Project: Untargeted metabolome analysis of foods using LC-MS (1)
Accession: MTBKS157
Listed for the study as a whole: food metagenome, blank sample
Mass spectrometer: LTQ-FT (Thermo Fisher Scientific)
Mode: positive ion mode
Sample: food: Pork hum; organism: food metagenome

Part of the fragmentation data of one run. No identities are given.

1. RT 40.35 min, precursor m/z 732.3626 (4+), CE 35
675.3349 -> 8
696.1390 -> 20
700.3880 -> 100
708.6953 -> 28
711.1064 -> 10
712.4157 -> 10
713.1953 -> 90
714.1392 -> 8
715.0034 -> 10
718.6858 -> 7
719.3540 -> 90
720.3365 -> 12
723.6380 -> 87
780.4001 -> 36
781.0497 -> 9
782.2213 -> 7
823.6047 -> 78
860.6182 -> 8
866.3088 -> 61
904.5076 -> 23
933.5803 -> 32
1857.0803 -> 9
1933.4265 -> 26
1949.0648 -> 9
1951.8983 -> 16
1972.1532 -> 7
1976.7001 -> 51
1999.5120 -> 16

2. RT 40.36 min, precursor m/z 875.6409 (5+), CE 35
589.2237 -> 7
749.8315 -> 13
767.6866 -> 11
816.3798 -> 11
831.9614 -> 30
850.1653 -> 33
853.2835 -> 18
857.1395 -> 15
865.5315 -> 8
897.1736 -> 35
914.9163 -> 19
947.7686 -> 45
979.8901 -> 47
1007.5301 -> 10
1011.9313 -> 16
1040.8580 -> 11
1062.3838 -> 7
1844.4711 -> 9
1923.4086 -> 37
1931.4611 -> 7
1934.1754 -> 24
1936.9128 -> 13
1956.1721 -> 6
1971.1017 -> 7
1985.4612 -> 16
1986.2833 -> 13
1987.9618 -> 15
1996.9874 -> 100

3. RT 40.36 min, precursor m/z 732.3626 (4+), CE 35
626.1483 -> 11
675.2794 -> 11
693.3860 -> 9
695.8559 -> 19
700.2877 -> 90
708.4941 -> 30
713.0229 -> 82
714.6619 -> 13
719.0643 -> 56
720.1677 -> 14
723.5322 -> 41
780.2240 -> 67
823.3502 -> 79
850.1714 -> 8
865.9553 -> 53
869.1661 -> 13
904.3135 -> 19
933.3950 -> 15
1961.4646 -> 8
1966.2219 -> 22
1971.5270 -> 39
1972.5177 -> 13
1975.2382 -> 10
1979.7098 -> 20
1985.7645 -> 54
1989.8162 -> 95
1991.1985 -> 9
1993.0590 -> 100

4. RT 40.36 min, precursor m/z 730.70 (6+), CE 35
665.8069 -> 10
695.5277 -> 26
708.8049 -> 84
714.2974 -> 44
717.3298 -> 72
718.4517 -> 11
750.1345 -> 12
755.2637 -> 11
758.5245 -> 16
767.8115 -> 28
784.1822 -> 30
785.2642 -> 9
806.2914 -> 15
809.9514 -> 34
817.8942 -> 28
831.7836 -> 26
832.3922 -> 100
833.3760 -> 12
850.1690 -> 29
868.6467 -> 40
869.5169 -> 18
1902.3885 -> 16
1943.5551 -> 18
1950.6774 -> 12
1953.2888 -> 74
1973.6917 -> 16
1988.1669 -> 23
1998.0774 -> 11

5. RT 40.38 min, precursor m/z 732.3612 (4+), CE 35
626.5291 -> 8
675.3520 -> 11
695.9557 -> 10
700.5403 -> 100
708.3004 -> 12
708.9700 -> 21
712.6458 -> 6
713.2875 -> 94
719.4019 -> 77
720.4177 -> 7
723.6487 -> 54
780.3713 -> 39
781.0675 -> 9
823.1793 -> 28
823.8478 -> 56
835.6137 -> 8
866.2057 -> 56
904.6950 -> 26
933.5739 -> 30
938.8665 -> 10
1012.8854 -> 6
1934.4763 -> 24
1948.0616 -> 21
1956.7599 -> 7
1961.5060 -> 8
1981.0438 -> 9
1994.7600 -> 85
1996.2926 -> 7

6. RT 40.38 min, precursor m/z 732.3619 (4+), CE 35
649.7844 -> 5
675.3017 -> 12
696.0345 -> 14
700.3270 -> 100
708.7407 -> 30
713.1498 -> 80
714.1774 -> 8
719.2208 -> 58
720.0215 -> 5
720.8511 -> 7
723.6088 -> 36
774.5244 -> 7
780.4484 -> 26
823.4778 -> 71
835.5524 -> 5
860.5148 -> 11
866.1086 -> 42
904.4177 -> 23
927.4463 -> 7
933.4726 -> 19
938.7752 -> 8
1012.1487 -> 5
1892.7449 -> 7
1897.6093 -> 9
1952.9572 -> 5
1957.2267 -> 11
1969.4115 -> 12
1985.3722 -> 8

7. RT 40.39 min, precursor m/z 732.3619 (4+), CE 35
626.3408 -> 7
649.7518 -> 9
675.2987 -> 12
695.1961 -> 8
695.8868 -> 19
700.2607 -> 84
708.6874 -> 32
713.0568 -> 100
714.2700 -> 12
719.1264 -> 95
719.9861 -> 7
723.4768 -> 32
774.7346 -> 8
780.3552 -> 69
823.3801 -> 81
845.7606 -> 10
860.4840 -> 11
866.0127 -> 52
904.3431 -> 22
933.3985 -> 26
939.1508 -> 12
1012.3458 -> 13
1822.5740 -> 9
1903.2094 -> 18
1928.1481 -> 10
1937.4877 -> 24
1941.5988 -> 9
1979.1805 -> 10

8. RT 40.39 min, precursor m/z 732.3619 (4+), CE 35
650.1924 -> 5
675.3986 -> 13
695.7021 -> 9
696.3493 -> 12
700.5437 -> 100
701.7535 -> 5
708.8375 -> 20
712.7069 -> 5
713.4166 -> 66
719.3782 -> 94
723.7431 -> 99
774.5701 -> 6
780.3276 -> 32
780.9951 -> 20
823.6207 -> 53
860.4407 -> 8
866.0218 -> 37
866.7602 -> 26
904.4861 -> 17
905.3535 -> 8
927.9568 -> 5
933.5435 -> 13
938.8560 -> 5
1901.0897 -> 18
1940.4127 -> 11
1963.3318 -> 5
1972.0917 -> 20
1974.8552 -> 6

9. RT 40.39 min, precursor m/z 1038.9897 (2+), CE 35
795.3965 -> 9
875.3170 -> 5
877.7922 -> 4
893.3418 -> 9
935.9938 -> 9
986.4366 -> 6
989.9780 -> 4
1011.8201 -> 6
1020.9597 -> 15
1021.9664 -> 4
1103.3452 -> 5
1184.6411 -> 18
1271.6926 -> 11
1513.6808 -> 14
1890.5875 -> 5
1902.3639 -> 7
1931.4237 -> 10
1942.0621 -> 21
1956.0837 -> 60
1959.8217 -> 100
1973.5046 -> 13
1978.0765 -> 11
1979.0018 -> 9
1979.9535 -> 9
1982.5593 -> 4
1987.4528 -> 16
1989.7396 -> 13
1996.4843 -> 9

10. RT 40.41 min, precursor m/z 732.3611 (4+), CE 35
589.3431 -> 6
626.3849 -> 7
649.9050 -> 7
675.3630 -> 17
678.5850 -> 6
695.9904 -> 16
700.3807 -> 94
701.5578 -> 6
708.7138 -> 30
713.0988 -> 100
714.3174 -> 5
719.1846 -> 87
720.1583 -> 6
723.5546 -> 47
774.5574 -> 8
780.3261 -> 49
823.5651 -> 77
845.7541 -> 5
860.3793 -> 10
866.1227 -> 73
904.4155 -> 21
927.4096 -> 5
933.5262 -> 23
938.9780 -> 5
1012.4625 -> 14
1926.3124 -> 30
1971.4320 -> 7
1980.7450 -> 18

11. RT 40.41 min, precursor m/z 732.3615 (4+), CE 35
650.0484 -> 5
675.3084 -> 16
696.0066 -> 12
700.4315 -> 99
708.7755 -> 29
713.2648 -> 91
714.3425 -> 5
715.1304 -> 6
719.3974 -> 100
723.6407 -> 82
774.7553 -> 5
780.4836 -> 54
823.2880 -> 49
823.9048 -> 37
845.7468 -> 5
860.2215 -> 8
866.1596 -> 48
904.1428 -> 5
904.7551 -> 17
933.6738 -> 18
939.2656 -> 7
1012.4732 -> 6
1929.5773 -> 7
1938.0577 -> 5
1962.6931 -> 5
1966.2097 -> 51
1970.7157 -> 6
1977.7043 -> 16

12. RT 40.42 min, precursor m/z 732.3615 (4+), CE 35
626.2382 -> 7
675.3354 -> 12
695.8099 -> 18
700.2576 -> 90
701.6581 -> 6
708.5884 -> 17
713.0497 -> 100
719.1675 -> 87
723.4333 -> 16
780.2236 -> 46
782.6209 -> 7
823.3049 -> 61
860.1251 -> 8
866.0093 -> 47
904.3088 -> 20
927.4684 -> 6
933.4502 -> 18
939.2703 -> 7
1012.6577 -> 10
1902.4379 -> 6
1909.5178 -> 21
1922.4973 -> 12
1941.4283 -> 9
1968.7872 -> 8
1985.9935 -> 6
1987.4475 -> 6
1988.2289 -> 7
1991.6588 -> 23

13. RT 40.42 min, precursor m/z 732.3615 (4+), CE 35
626.4333 -> 5
675.8287 -> 6
695.9374 -> 11
700.4965 -> 82
701.5285 -> 5
708.9040 -> 20
713.3187 -> 62
714.3369 -> 4
719.3315 -> 62
720.2923 -> 6
723.7034 -> 100
774.7010 -> 5
780.2943 -> 23
781.0138 -> 13
823.6216 -> 43
860.2099 -> 5
860.8941 -> 6
865.6890 -> 5
866.4879 -> 43
904.3768 -> 15
905.1006 -> 6
933.5530 -> 13
939.2395 -> 4
1012.2803 -> 5
1934.2660 -> 7
1948.4801 -> 17
1983.6974 -> 8
1992.7380 -> 6

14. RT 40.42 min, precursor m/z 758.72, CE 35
508.1061 -> 3
527.7574 -> 5
627.8731 -> 4
648.2756 -> 3
672.5428 -> 4
684.1922 -> 6
689.2722 -> 12
691.1598 -> 4
700.6664 -> 4
710.8828 -> 7
721.3895 -> 8
722.0351 -> 3
729.3596 -> 22
733.2348 -> 6
734.0468 -> 16
734.9459 -> 17
736.8742 -> 100
737.8028 -> 52
738.9099 -> 10
739.6772 -> 5
741.2142 -> 10
742.5561 -> 30
743.2441 -> 5
743.8502 -> 5
745.5161 -> 73
746.4761 -> 12
747.2263 -> 4
748.7122 -> 5

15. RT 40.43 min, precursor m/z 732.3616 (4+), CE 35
675.2050 -> 8
696.0779 -> 17
700.4828 -> 100
701.4728 -> 6
708.9501 -> 13
713.1367 -> 42
713.7978 -> 22
716.7864 -> 5
719.3286 -> 67
720.3174 -> 10
723.7384 -> 80
774.6512 -> 5
780.6725 -> 34
823.5495 -> 38
824.5181 -> 6
866.3658 -> 46
904.3853 -> 9
905.0482 -> 9
933.7228 -> 17
938.7742 -> 5
1012.4406 -> 4
1914.2650 -> 16
1922.6002 -> 5
1947.6931 -> 5
1956.0648 -> 6
1957.6696 -> 9
1975.0173 -> 21
1978.2791 -> 6

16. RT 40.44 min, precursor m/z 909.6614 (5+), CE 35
589.2952 -> 12
791.2527 -> 19
792.5167 -> 28
810.4229 -> 15
860.4229 -> 16
864.4719 -> 22
866.5284 -> 18
874.7455 -> 63
877.2126 -> 12
880.6474 -> 11
884.6484 -> 48
885.6922 -> 17
887.7853 -> 17
888.8307 -> 19
892.3189 -> 34
939.7604 -> 39
957.4006 -> 100
989.8782 -> 36
990.5610 -> 75
999.9891 -> 16
1022.4685 -> 72
1050.6218 -> 14
1054.5305 -> 53
1083.4427 -> 20
1921.7639 -> 30
1947.9562 -> 30
1988.3351 -> 12
1989.9315 -> 15

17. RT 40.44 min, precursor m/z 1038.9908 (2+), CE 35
466.2651 -> 10
564.1918 -> 11
708.5300 -> 9
777.4241 -> 11
795.4856 -> 24
806.1990 -> 22
875.2344 -> 12
893.2356 -> 45
935.9049 -> 22
977.5168 -> 16
986.4940 -> 25
990.3679 -> 7
1021.0022 -> 18
1184.7223 -> 100
1271.5784 -> 41
1329.5697 -> 8
1400.6617 -> 9
1513.7318 -> 34
1643.5828 -> 23
1879.8019 -> 7
1928.1643 -> 9
1939.5875 -> 9
1959.9547 -> 7
1969.6476 -> 13
1971.6887 -> 13
1975.7306 -> 11
1980.3021 -> 24
1999.9407 -> 9

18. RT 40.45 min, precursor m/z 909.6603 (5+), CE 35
765.3442 -> 11
791.1754 -> 12
792.8121 -> 26
840.3913 -> 14
860.5855 -> 14
874.6766 -> 67
884.4615 -> 57
885.4418 -> 16
887.4464 -> 11
891.0102 -> 17
892.3116 -> 20
939.8373 -> 50
957.5744 -> 44
990.2925 -> 73
1022.5002 -> 56
1023.2411 -> 14
1050.4495 -> 12
1054.1843 -> 16
1055.0576 -> 21
1083.3920 -> 20
1090.2141 -> 14
1152.2572 -> 15
1910.5240 -> 11
1919.4218 -> 13
1939.9147 -> 30
1943.4222 -> 17
1991.2797 -> 100
1997.7399 -> 22

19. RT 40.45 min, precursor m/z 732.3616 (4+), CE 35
589.2596 -> 5
650.2322 -> 6
675.4507 -> 9
696.1556 -> 14
700.6025 -> 96
701.6877 -> 5
709.0231 -> 24
713.4288 -> 68
719.3112 -> 56
719.9703 -> 27
723.7510 -> 100
780.5403 -> 33
781.3886 -> 6
823.7459 -> 68
860.5680 -> 6
866.3735 -> 45
867.0301 -> 8
904.5633 -> 15
905.3894 -> 7
933.6296 -> 9
1012.2105 -> 7
1945.4684 -> 10
1960.8737 -> 19
1984.1232 -> 5
1986.4885 -> 10
1989.5182 -> 28
1990.4042 -> 15
1994.3352 -> 17

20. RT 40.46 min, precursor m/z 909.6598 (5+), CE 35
589.1957 -> 12
792.6342 -> 32
810.3523 -> 22
827.9885 -> 17
840.3550 -> 19
859.8870 -> 21
866.9092 -> 12
874.6663 -> 70
880.9272 -> 19
881.8268 -> 12
884.3628 -> 98
885.1867 -> 17
887.5981 -> 19
891.1712 -> 17
892.2374 -> 13
939.6618 -> 54
957.4465 -> 89
990.4240 -> 100
1000.2328 -> 14
1022.5754 -> 87
1050.2778 -> 31
1054.5842 -> 54
1079.2964 -> 13
1083.3979 -> 25
1090.0693 -> 13
1115.1006 -> 13
1994.2155 -> 33
1995.6101 -> 13

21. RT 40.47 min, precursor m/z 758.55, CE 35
553.2048 -> 8
634.4653 -> 14
666.0773 -> 10
678.8323 -> 5
684.1977 -> 12
687.5895 -> 5
688.8414 -> 45
689.9390 -> 10
703.7812 -> 7
710.4597 -> 6
711.5340 -> 5
712.4409 -> 7
721.1295 -> 12
723.3536 -> 5
728.4936 -> 8
729.2662 -> 38
730.5786 -> 13
734.1707 -> 14
734.9843 -> 10
736.8777 -> 89
737.5902 -> 80
740.5660 -> 16
742.7313 -> 16
745.4400 -> 100
746.2111 -> 5
746.9988 -> 15
747.7934 -> 5
749.0689 -> 5

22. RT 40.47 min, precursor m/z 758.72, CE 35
434.9124 -> 3
457.1242 -> 3
628.0520 -> 4
660.1284 -> 3
684.1785 -> 6
685.3832 -> 3
689.1874 -> 13
703.5551 -> 6
711.6784 -> 5
716.8625 -> 3
719.5197 -> 3
721.2039 -> 6
726.1437 -> 3
727.6589 -> 3
729.3154 -> 35
730.3785 -> 4
732.8082 -> 4
734.0627 -> 12
734.9782 -> 3
737.2598 -> 100
738.4560 -> 10
739.6996 -> 12
740.6663 -> 4
742.5639 -> 24
743.5430 -> 4
745.5015 -> 60
746.4482 -> 13
749.3864 -> 4

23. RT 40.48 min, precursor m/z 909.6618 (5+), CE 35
589.2850 -> 13
791.1122 -> 13
792.4329 -> 19
793.1137 -> 19
860.3769 -> 18
874.8320 -> 70
884.2661 -> 49
885.1664 -> 28
888.3211 -> 11
889.2640 -> 14
891.2086 -> 20
892.4852 -> 24
899.4305 -> 14
939.7495 -> 50
957.0981 -> 17
957.7878 -> 69
990.2029 -> 100
991.0667 -> 15
1000.3746 -> 11
1022.3995 -> 61
1023.0488 -> 26
1050.2380 -> 14
1054.4260 -> 33
1055.0778 -> 17
1090.4774 -> 13
1105.1798 -> 17
1957.9465 -> 58
1989.4192 -> 29

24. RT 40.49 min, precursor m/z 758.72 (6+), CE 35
689.2753 -> 20
729.2814 -> 26
737.0764 -> 96
737.8443 -> 49
739.5144 -> 14
742.5946 -> 33
745.6230 -> 50
746.8311 -> 15
792.4556 -> 17
818.2360 -> 34
827.9185 -> 19
840.6435 -> 17
843.8557 -> 40
860.6754 -> 21
866.9643 -> 16
874.7595 -> 87
884.1368 -> 43
884.9180 -> 25
911.5751 -> 51
918.2409 -> 18
1862.4918 -> 26
1900.6624 -> 16
1941.8243 -> 71
1949.9156 -> 51
1966.7043 -> 15
1982.5494 -> 21
1986.6863 -> 100
1991.2391 -> 29

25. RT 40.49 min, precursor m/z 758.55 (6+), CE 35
688.6689 -> 12
729.2060 -> 28
737.0266 -> 42
737.7960 -> 24
742.4286 -> 12
745.4492 -> 34
792.4532 -> 22
818.2612 -> 15
843.7613 -> 16
866.8283 -> 12
874.6673 -> 52
884.3015 -> 15
911.2519 -> 36
917.8610 -> 13
918.6043 -> 26
1876.2062 -> 15
1897.2742 -> 44
1898.5900 -> 50
1908.5397 -> 20
1913.8329 -> 52
1940.3347 -> 13
1945.3313 -> 19
1975.2571 -> 12
1979.4037 -> 12
1980.2096 -> 31
1993.7379 -> 100
1995.8590 -> 17
1999.1337 -> 15

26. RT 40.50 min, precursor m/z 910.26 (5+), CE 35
792.5150 -> 20
828.3843 -> 20
866.8373 -> 17
874.8434 -> 53
880.6559 -> 28
884.3864 -> 88
889.1290 -> 13
891.3133 -> 27
939.8610 -> 60
957.5076 -> 100
990.4749 -> 91
1022.4414 -> 92
1023.2458 -> 21
1054.6896 -> 48
1083.2412 -> 23
1115.0093 -> 19
1890.9050 -> 25
1935.5021 -> 26
1943.6749 -> 17
1959.4348 -> 43
1967.1488 -> 24
1976.8221 -> 15
1980.6368 -> 30
1983.7391 -> 15
1993.8702 -> 43
1995.2057 -> 15
1997.3295 -> 43
1998.6970 -> 14

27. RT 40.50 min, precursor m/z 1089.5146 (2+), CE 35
564.2021 -> 9
795.4093 -> 13
806.2474 -> 6
875.3704 -> 8
893.2922 -> 16
936.0026 -> 6
1071.5117 -> 48
1285.6350 -> 33
1372.6106 -> 14
1501.5515 -> 6
1614.8218 -> 27
1643.7902 -> 11
1830.5902 -> 6
1850.2987 -> 10
1903.0687 -> 13
1934.6156 -> 15
1954.3925 -> 6
1959.8197 -> 8
1974.8801 -> 34
1978.0775 -> 8
1978.9037 -> 100
1983.3595 -> 15
1984.2697 -> 10
1985.5212 -> 11
1987.0261 -> 18
1988.3268 -> 21
1991.6199 -> 41
1998.8905 -> 11

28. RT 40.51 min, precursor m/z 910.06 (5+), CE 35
791.2925 -> 8
792.4814 -> 21
810.3294 -> 16
840.4465 -> 18
843.8326 -> 8
860.4667 -> 9
874.5889 -> 60
880.7909 -> 15
884.4100 -> 41
885.2639 -> 10
887.5925 -> 11
888.7086 -> 12
891.1017 -> 16
892.3182 -> 12
939.7227 -> 56
957.6339 -> 62
968.1599 -> 11
989.7637 -> 9
990.4004 -> 100
1022.5395 -> 59
1049.9839 -> 11
1050.6180 -> 10
1054.7750 -> 42
1083.4155 -> 23
1090.3757 -> 13
1105.1469 -> 11
1939.8503 -> 11
1951.9686 -> 48

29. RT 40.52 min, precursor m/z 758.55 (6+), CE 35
688.9226 -> 4
721.1478 -> 1
729.5054 -> 2
734.2199 -> 1
737.0322 -> 3
737.9615 -> 2
742.5903 -> 3
745.6427 -> 4
814.4510 -> 2
828.4473 -> 1
868.0693 -> 1
874.6704 -> 5
881.4376 -> 1
885.0995 -> 2
910.9185 -> 1
918.1591 -> 2
1832.3824 -> 6
1834.1727 -> 4
1855.7728 -> 1
1869.8075 -> 2
1885.8318 -> 2
1899.3708 -> 2
1913.3444 -> 3
1941.0338 -> 2
1981.7919 -> 2
1983.2839 -> 4
1989.6490 -> 5
1995.1149 -> 100

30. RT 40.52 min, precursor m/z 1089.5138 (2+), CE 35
795.4238 -> 33
806.1854 -> 18
893.4539 -> 33
986.3947 -> 17
1031.5742 -> 14
1062.5116 -> 14
1071.6375 -> 100
1285.6729 -> 83
1329.5192 -> 15
1372.7573 -> 26
1501.7089 -> 21
1614.7750 -> 57
1643.6821 -> 30
1827.6809 -> 36
1924.8586 -> 21
1933.9119 -> 26
1945.5890 -> 69
1949.3607 -> 23
1953.9446 -> 38
1959.2191 -> 18
1968.7610 -> 26
1969.4796 -> 44
1976.8810 -> 61
1980.1495 -> 20
1983.3851 -> 16
1989.1589 -> 16
1991.3698 -> 39
1998.7488 -> 48

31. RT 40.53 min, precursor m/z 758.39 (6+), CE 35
689.0909 -> 6
729.4706 -> 5
737.6277 -> 9
742.5096 -> 7
745.2817 -> 8
746.6995 -> 5
792.6002 -> 5
843.8033 -> 8
858.5654 -> 5
874.6117 -> 16
918.3304 -> 25
1622.9554 -> 8
1820.9231 -> 6
1854.9944 -> 5
1864.3092 -> 4
1870.2390 -> 23
1919.0657 -> 7
1935.7571 -> 4
1949.6415 -> 43
1951.4456 -> 56
1965.8948 -> 20
1972.4553 -> 3
1974.2701 -> 17
1976.5002 -> 10
1978.9742 -> 11
1979.8699 -> 100
1984.8542 -> 31
1992.9625 -> 9

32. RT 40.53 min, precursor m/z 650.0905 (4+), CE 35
591.4479 -> 3
595.7861 -> 100
596.6551 -> 4
606.9874 -> 3
616.8533 -> 5
716.6280 -> 5
749.6692 -> 14
750.5844 -> 3
761.6696 -> 5
789.3426 -> 11
794.0125 -> 58
794.8160 -> 3
810.4692 -> 4
822.3339 -> 69
1124.0173 -> 6
1881.3329 -> 3
1899.7664 -> 7
1933.5651 -> 3
1935.4720 -> 8
1960.8168 -> 3
1973.1119 -> 3
1974.0524 -> 5
1977.6941 -> 20
1982.3890 -> 3
1983.6804 -> 7
1986.1472 -> 7
1987.3040 -> 6
1998.9594 -> 10

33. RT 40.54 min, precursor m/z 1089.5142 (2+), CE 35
918.4556 -> 14
1007.0137 -> 22
1811.8347 -> 18
1840.5461 -> 21
1869.7709 -> 22
1909.0111 -> 37
1918.7880 -> 22
1927.1752 -> 22
1940.2229 -> 70
1943.3241 -> 12
1945.3879 -> 63
1949.3406 -> 15
1950.6755 -> 100
1956.0564 -> 57
1957.6321 -> 78
1959.8004 -> 13
1961.4486 -> 67
1965.6261 -> 32
1966.6820 -> 17
1968.4348 -> 17
1971.2019 -> 17
1977.7401 -> 36
1978.7518 -> 25
1983.7238 -> 15
1985.0471 -> 21
1993.3541 -> 13
1995.8104 -> 22
1997.8634 -> 53

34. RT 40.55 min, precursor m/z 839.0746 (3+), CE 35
778.2943 -> 14
786.8898 -> 62
787.5336 -> 14
795.0089 -> 10
800.9330 -> 29
821.4818 -> 22
827.5278 -> 20
943.4269 -> 57
944.5691 -> 13
1020.7062 -> 11
1191.9369 -> 22
1200.8817 -> 99
1309.7291 -> 12
1813.0730 -> 9
1821.4093 -> 16
1887.5101 -> 37
1925.4169 -> 15
1934.4904 -> 15
1936.7965 -> 56
1939.0012 -> 43
1947.0204 -> 100
1948.8136 -> 18
1950.5052 -> 22
1956.6228 -> 22
1959.0270 -> 34
1980.1604 -> 26
1989.9288 -> 29
1991.3431 -> 32

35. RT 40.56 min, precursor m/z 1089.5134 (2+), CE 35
564.1259 -> 10
579.3995 -> 8
795.4438 -> 17
806.3530 -> 14
875.3812 -> 25
893.3708 -> 20
987.9790 -> 8
1062.5256 -> 15
1071.5542 -> 83
1285.2025 -> 19
1285.8198 -> 56
1329.4888 -> 8
1372.7064 -> 20
1614.8733 -> 36
1643.5258 -> 22
1843.9269 -> 84
1867.3665 -> 22
1904.6448 -> 11
1919.4755 -> 21
1932.9191 -> 28
1937.5582 -> 35
1948.0531 -> 25
1953.2009 -> 100
1967.6105 -> 41
1970.3983 -> 17
1973.5448 -> 21
1987.2893 -> 85
1989.7662 -> 19

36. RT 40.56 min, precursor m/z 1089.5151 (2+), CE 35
937.0636 -> 4
965.9934 -> 3
1009.0588 -> 4
1050.6945 -> 4
1071.5389 -> 6
1079.5865 -> 5
1196.0043 -> 3
1221.1807 -> 4
1815.2191 -> 3
1855.3932 -> 6
1870.6500 -> 4
1904.8406 -> 41
1912.1692 -> 5
1930.8708 -> 7
1942.0450 -> 31
1955.9103 -> 50
1958.1840 -> 22
1960.9833 -> 5
1965.2327 -> 23
1967.3708 -> 9
1974.2024 -> 5
1976.5521 -> 5
1977.8849 -> 60
1983.5516 -> 14
1985.0707 -> 100
1986.9166 -> 29
1988.7493 -> 10
1999.0549 -> 6

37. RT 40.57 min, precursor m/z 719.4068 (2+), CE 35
515.5287 -> 24
539.4187 -> 12
567.3292 -> 23
568.2642 -> 11
605.3771 -> 23
606.0455 -> 28
614.6547 -> 13
644.5557 -> 21
654.9280 -> 12
662.2693 -> 14
663.2571 -> 100
664.0800 -> 12
680.3618 -> 24
702.2725 -> 11
710.4620 -> 25
711.2267 -> 23
758.4554 -> 65
759.4473 -> 21
871.6379 -> 72
872.5271 -> 29
873.5237 -> 10
917.6102 -> 13
970.7017 -> 26
971.7607 -> 16
1099.6411 -> 29
1100.7174 -> 15
1227.6837 -> 20
1228.7413 -> 11

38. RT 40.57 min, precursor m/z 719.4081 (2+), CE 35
355.2995 -> 7
468.1994 -> 9
515.4379 -> 14
567.3580 -> 19
605.6633 -> 35
614.6017 -> 7
644.4839 -> 15
645.7918 -> 7
652.6492 -> 10
663.1324 -> 100
680.4089 -> 8
681.5297 -> 8
702.3423 -> 8
707.0974 -> 8
710.8331 -> 13
758.5126 -> 33
759.5985 -> 12
793.0670 -> 9
854.8904 -> 8
871.6055 -> 50
872.6252 -> 18
970.7537 -> 16
971.6362 -> 11
1004.5403 -> 8
1099.7080 -> 24
1100.5784 -> 10
1227.7225 -> 11
1228.7174 -> 11

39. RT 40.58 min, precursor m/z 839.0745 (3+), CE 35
777.6979 -> 9
778.5473 -> 15
786.9919 -> 53
811.6100 -> 10
818.3508 -> 8
889.6405 -> 8
892.0799 -> 7
925.4059 -> 10
943.4318 -> 24
963.7400 -> 10
971.5708 -> 8
1157.2395 -> 9
1191.9753 -> 15
1200.6880 -> 55
1849.8063 -> 13
1861.3153 -> 12
1892.5165 -> 16
1919.9528 -> 39
1938.6859 -> 12
1946.9963 -> 13
1955.9252 -> 63
1968.1793 -> 100
1971.9860 -> 72
1972.7177 -> 19
1987.5934 -> 40
1991.8478 -> 11
1994.2659 -> 49
1995.5043 -> 52

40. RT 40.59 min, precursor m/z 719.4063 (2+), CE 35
454.2582 -> 9
515.4720 -> 19
539.2626 -> 7
567.4370 -> 18
605.6740 -> 48
614.5263 -> 10
637.8038 -> 9
644.5361 -> 12
654.5302 -> 16
663.1328 -> 100
664.0369 -> 12
680.2557 -> 15
702.2911 -> 17
702.9420 -> 8
710.9473 -> 14
758.5822 -> 51
759.5825 -> 15
777.4246 -> 7
871.6130 -> 64
872.5694 -> 27
882.3801 -> 7
923.5240 -> 8
970.6464 -> 27
971.6807 -> 17
1099.6807 -> 17
1100.6664 -> 10
1227.7018 -> 15
1246.7865 -> 7

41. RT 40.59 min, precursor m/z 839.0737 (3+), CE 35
818.1672 -> 11
912.8554 -> 5
927.1375 -> 5
928.1147 -> 6
963.5008 -> 6
971.0551 -> 5
1884.8586 -> 5
1885.7825 -> 17
1907.7644 -> 6
1915.4054 -> 28
1921.1653 -> 15
1940.3011 -> 5
1945.2781 -> 6
1964.6648 -> 53
1966.3865 -> 8
1968.7037 -> 22
1969.6923 -> 13
1980.5814 -> 39
1983.6936 -> 5
1985.1874 -> 7
1987.9871 -> 10
1989.4636 -> 16
1991.3654 -> 25
1992.9169 -> 100
1994.3522 -> 6
1996.5403 -> 15
1997.3334 -> 8
1999.1656 -> 11

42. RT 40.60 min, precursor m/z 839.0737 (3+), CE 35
603.8547 -> 7
737.7424 -> 5
778.5179 -> 18
787.1382 -> 93
788.2662 -> 6
794.9553 -> 5
800.9578 -> 21
811.3712 -> 6
819.5099 -> 6
827.5173 -> 9
829.3674 -> 5
890.2283 -> 10
925.4448 -> 6
926.4597 -> 5
943.4173 -> 50
944.4497 -> 11
1128.5299 -> 5
1157.3982 -> 6
1191.9602 -> 20
1192.7568 -> 6
1200.8535 -> 100
1201.8784 -> 5
1309.7058 -> 8
1959.2999 -> 10
1963.0717 -> 6
1984.6908 -> 7
1988.8918 -> 14
1997.6907 -> 8

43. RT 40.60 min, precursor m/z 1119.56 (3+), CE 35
687.4414 -> 19
871.4082 -> 9
1015.4570 -> 9
1069.8918 -> 7
1078.9758 -> 11
1089.5898 -> 11
1105.4526 -> 7
1161.9419 -> 7
1170.8861 -> 17
1243.0144 -> 25
1243.7225 -> 7
1252.5676 -> 9
1278.2019 -> 7
1296.2064 -> 7
1325.7820 -> 6
1326.5333 -> 15
1334.8635 -> 91
1540.3273 -> 11
1783.2854 -> 7
1922.4026 -> 15
1936.6740 -> 10
1943.9767 -> 10
1954.0844 -> 7
1962.6283 -> 14
1966.9958 -> 14
1979.7933 -> 18
1984.6155 -> 100
1999.8973 -> 17

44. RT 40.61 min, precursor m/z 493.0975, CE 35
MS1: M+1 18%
355.1917 -> 3
373.0894 -> 100
397.0936 -> 40
409.2563 -> 2
421.1231 -> 6
427.1806 -> 32
439.1735 -> 23
447.2828 -> 1
457.1616 -> 15
475.1547 -> 20

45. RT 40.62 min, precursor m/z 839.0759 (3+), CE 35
604.0306 -> 5
763.4428 -> 4
778.3655 -> 11
786.9995 -> 63
800.8049 -> 13
811.4601 -> 5
818.1514 -> 10
889.5034 -> 4
925.5005 -> 5
943.4593 -> 25
962.8747 -> 4
1064.5629 -> 6
1191.7672 -> 8
1200.8726 -> 61
1206.5641 -> 4
1309.4769 -> 5
1889.5204 -> 9
1895.4789 -> 6
1900.6809 -> 6
1902.0114 -> 5
1950.3392 -> 4
1959.4799 -> 18
1973.4218 -> 6
1981.4259 -> 100
1987.6771 -> 17
1990.6012 -> 20
1992.0321 -> 11
1997.5265 -> 6

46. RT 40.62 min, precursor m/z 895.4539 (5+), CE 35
774.6525 -> 16
775.3090 -> 9
826.1763 -> 12
856.9038 -> 55
870.1180 -> 41
873.5227 -> 10
876.7484 -> 12
885.0585 -> 15
921.6538 -> 15
922.4717 -> 16
939.7024 -> 65
972.5650 -> 100
1004.8772 -> 63
1032.4423 -> 15
1036.8218 -> 25
1037.4263 -> 17
1065.6223 -> 11
1889.7494 -> 17
1905.4227 -> 8
1938.1901 -> 28
1944.9851 -> 11
1947.0164 -> 9
1959.7455 -> 20
1973.8986 -> 70
1981.1643 -> 22
1982.1947 -> 15
1986.6422 -> 10
1999.3992 -> 14

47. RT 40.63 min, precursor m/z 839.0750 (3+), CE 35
604.1230 -> 7
778.3619 -> 18
787.1409 -> 99
795.2345 -> 12
800.8745 -> 18
811.4281 -> 9
826.9901 -> 9
827.6624 -> 13
829.4536 -> 7
925.4199 -> 9
943.3668 -> 48
944.4634 -> 11
1157.0945 -> 7
1191.9695 -> 22
1200.8218 -> 100
1201.6058 -> 22
1206.7129 -> 6
1309.5967 -> 11
1912.0833 -> 30
1940.2311 -> 8
1941.0316 -> 9
1946.9484 -> 8
1960.2902 -> 9
1967.0878 -> 7
1994.2697 -> 12
1995.0720 -> 54
1997.5131 -> 11
1999.4060 -> 7

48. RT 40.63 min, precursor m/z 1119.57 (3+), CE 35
687.4434 -> 16
1033.4558 -> 10
1090.0588 -> 12
1170.5525 -> 12
1171.2754 -> 10
1243.2888 -> 10
1278.7345 -> 10
1325.8293 -> 10
1334.8796 -> 84
1490.9502 -> 10
1540.6310 -> 13
1848.2350 -> 35
1869.1342 -> 19
1887.3356 -> 11
1897.8557 -> 14
1936.4509 -> 10
1948.2605 -> 26
1962.5818 -> 19
1968.7914 -> 24
1974.2791 -> 17
1981.5042 -> 42
1985.3938 -> 48
1986.9027 -> 13
1988.3470 -> 100
1990.3207 -> 20
1991.9275 -> 78
1995.0730 -> 14
1995.8353 -> 11

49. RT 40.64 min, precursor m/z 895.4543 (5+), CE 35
774.2704 -> 14
810.2631 -> 16
826.2072 -> 31
827.6429 -> 12
856.9136 -> 56
866.5223 -> 21
870.0358 -> 22
873.4304 -> 16
922.1072 -> 25
939.7436 -> 48
972.6384 -> 75
1004.9356 -> 79
1032.3380 -> 24
1036.6892 -> 18
1037.3657 -> 15
1065.7212 -> 25
1225.0737 -> 11
1906.3337 -> 14
1922.2039 -> 18
1931.6398 -> 12
1935.3021 -> 19
1938.3958 -> 15
1947.6399 -> 21
1972.4342 -> 11
1977.9489 -> 13
1990.5345 -> 100
1995.1893 -> 68
1999.8331 -> 52

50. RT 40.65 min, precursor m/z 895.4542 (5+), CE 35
775.0068 -> 32
810.3812 -> 26
826.2463 -> 29
856.9661 -> 92
866.5841 -> 21
870.0174 -> 79
873.4931 -> 21
877.6328 -> 15
921.9866 -> 76
939.6664 -> 82
940.3596 -> 29
972.4460 -> 100
973.1066 -> 46
1004.6718 -> 81
1005.3571 -> 49
1032.7347 -> 22
1036.9093 -> 70
1065.3859 -> 24
1754.3173 -> 19
1833.1023 -> 62
1883.1957 -> 95
1929.7458 -> 17
1975.5995 -> 64
1977.0292 -> 76
1987.1888 -> 22
1994.2712 -> 82
1996.2347 -> 51
1997.6907 -> 47

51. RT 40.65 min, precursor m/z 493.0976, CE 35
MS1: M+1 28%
300.3574 -> 2
355.2137 -> 2
359.1722 -> 1
373.1222 -> 100
397.1137 -> 34
409.1910 -> 3
421.2376 -> 5
427.1981 -> 31
439.1003 -> 21
447.2245 -> 1
457.2020 -> 15
475.1022 -> 21
